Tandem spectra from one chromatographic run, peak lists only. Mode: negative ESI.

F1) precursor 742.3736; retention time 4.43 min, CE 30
mz, relative abundance
178.069, 100

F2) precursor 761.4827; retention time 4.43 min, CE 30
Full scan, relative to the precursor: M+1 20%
mz, relative abundance
176.091, 100
176.100, 20

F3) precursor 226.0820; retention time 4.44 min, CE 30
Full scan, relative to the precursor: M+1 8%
mz, relative abundance
107.001, 10
130.088, 100

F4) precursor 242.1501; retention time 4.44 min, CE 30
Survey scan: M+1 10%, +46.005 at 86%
mz, relative abundance
125.019, 21
171.118, 100

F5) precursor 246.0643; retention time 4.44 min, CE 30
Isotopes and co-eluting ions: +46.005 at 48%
mz, relative abundance
130.093, 100

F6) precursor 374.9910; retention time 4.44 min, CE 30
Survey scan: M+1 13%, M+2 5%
mz, relative abundance
59.015, 13
156.984, 6
173.012, 13
174.987, 3
217.004, 100

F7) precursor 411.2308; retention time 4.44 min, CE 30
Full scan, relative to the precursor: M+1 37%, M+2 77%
mz, relative abundance
59.013, 3
157.101, 17
241.164, 7
308.923, 31
384.213, 100
384.236, 35

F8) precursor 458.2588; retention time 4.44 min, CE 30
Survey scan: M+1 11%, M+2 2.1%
mz, relative abundance
145.064, 5
217.004, 3
218.000, 9
223.109, 6
384.269, 8
414.235, 77
428.236, 13
428.252, 100

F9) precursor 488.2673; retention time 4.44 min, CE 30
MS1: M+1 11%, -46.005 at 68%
mz, relative abundance
114.057, 13
414.197, 6
444.246, 100
488.274, 39

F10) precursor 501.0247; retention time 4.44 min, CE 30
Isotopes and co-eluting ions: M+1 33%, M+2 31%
mz, relative abundance
201.026, 20
217.000, 89
244.125, 9
301.968, 20
359.008, 22
471.251, 47
471.270, 100

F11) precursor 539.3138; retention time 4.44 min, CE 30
mz, relative abundance
271.171, 100

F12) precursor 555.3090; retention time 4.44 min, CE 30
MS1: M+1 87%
mz, relative abundance
511.288, 56
555.307, 100

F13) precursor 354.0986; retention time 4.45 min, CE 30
mz, relative abundance
59.015, 21
130.083, 100
272.103, 15

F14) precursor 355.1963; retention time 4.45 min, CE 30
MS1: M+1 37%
mz, relative abundance
185.091, 100
276.935, 92

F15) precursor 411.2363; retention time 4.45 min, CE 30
mz, relative abundance
384.225, 100

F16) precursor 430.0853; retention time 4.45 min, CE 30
mz, relative abundance
116.071, 4
130.088, 43
217.007, 29
272.048, 16
272.102, 22
288.076, 100
309.138, 12
310.122, 6

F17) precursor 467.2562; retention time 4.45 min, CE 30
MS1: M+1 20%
mz, relative abundance
218.087, 36
348.212, 76
423.242, 100
437.246, 34
440.289, 68

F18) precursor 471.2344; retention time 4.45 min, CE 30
mz, relative abundance
154.060, 49
176.972, 21
236.990, 61
441.251, 100

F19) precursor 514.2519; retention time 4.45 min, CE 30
mz, relative abundance
172.112, 3
227.136, 5
372.114, 3
440.208, 22
440.249, 7
442.299, 3
452.226, 7
468.277, 8
470.225, 100
470.274, 10
514.249, 10

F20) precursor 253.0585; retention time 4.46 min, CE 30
mz, relative abundance
59.022, 38
78.958, 100
96.967, 25
152.010, 62
152.993, 31
171.003, 33
171.011, 49
174.929, 50
174.940, 50

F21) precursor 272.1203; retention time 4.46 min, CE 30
mz, relative abundance
59.013, 8
59.017, 6
130.086, 100
159.081, 12
186.125, 4
212.086, 4

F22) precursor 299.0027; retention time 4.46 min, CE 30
mz, relative abundance
59.014, 100
156.979, 31
173.011, 68
216.997, 14
217.005, 20

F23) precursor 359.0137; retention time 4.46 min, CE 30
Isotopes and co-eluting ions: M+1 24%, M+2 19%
mz, relative abundance
59.015, 28
156.981, 3
157.038, 4
173.011, 20
201.025, 16
217.002, 100

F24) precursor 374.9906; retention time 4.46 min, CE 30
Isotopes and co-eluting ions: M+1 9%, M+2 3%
mz, relative abundance
59.014, 13
173.012, 22
217.000, 100

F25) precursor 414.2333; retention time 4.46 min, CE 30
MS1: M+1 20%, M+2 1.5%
mz, relative abundance
59.019, 56
130.088, 100
200.135, 21
201.028, 10
272.100, 24
272.110, 36
414.238, 59

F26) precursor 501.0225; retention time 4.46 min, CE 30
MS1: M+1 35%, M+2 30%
mz, relative abundance
201.022, 12
217.004, 100
288.072, 13
359.015, 67

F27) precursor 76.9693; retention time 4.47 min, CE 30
mz, relative abundance
59.968, 100
76.972, 79

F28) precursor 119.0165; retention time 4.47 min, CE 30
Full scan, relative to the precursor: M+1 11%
mz, relative abundance
59.014, 100

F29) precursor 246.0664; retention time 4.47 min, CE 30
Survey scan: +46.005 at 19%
mz, relative abundance
98.979, 100

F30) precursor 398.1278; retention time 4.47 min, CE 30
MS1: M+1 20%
mz, relative abundance
75.006, 100

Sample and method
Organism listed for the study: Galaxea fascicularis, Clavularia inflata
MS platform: ABI Sciex 6600 TripleTOF
Preparation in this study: Frozen holobiont ground, extracted with methanol/acetonitrile/water (2:2:1), dried, reconstituted in acetonitrile/water; HILIC (BEH Amide) LC-MS/MS on TripleTOF 6600, IDA, positive and negative modes.
Method: HILIC, negative mode
Time: 72 h
Material: whole coral holobiont
Treatment: control (27 °C)
Sample: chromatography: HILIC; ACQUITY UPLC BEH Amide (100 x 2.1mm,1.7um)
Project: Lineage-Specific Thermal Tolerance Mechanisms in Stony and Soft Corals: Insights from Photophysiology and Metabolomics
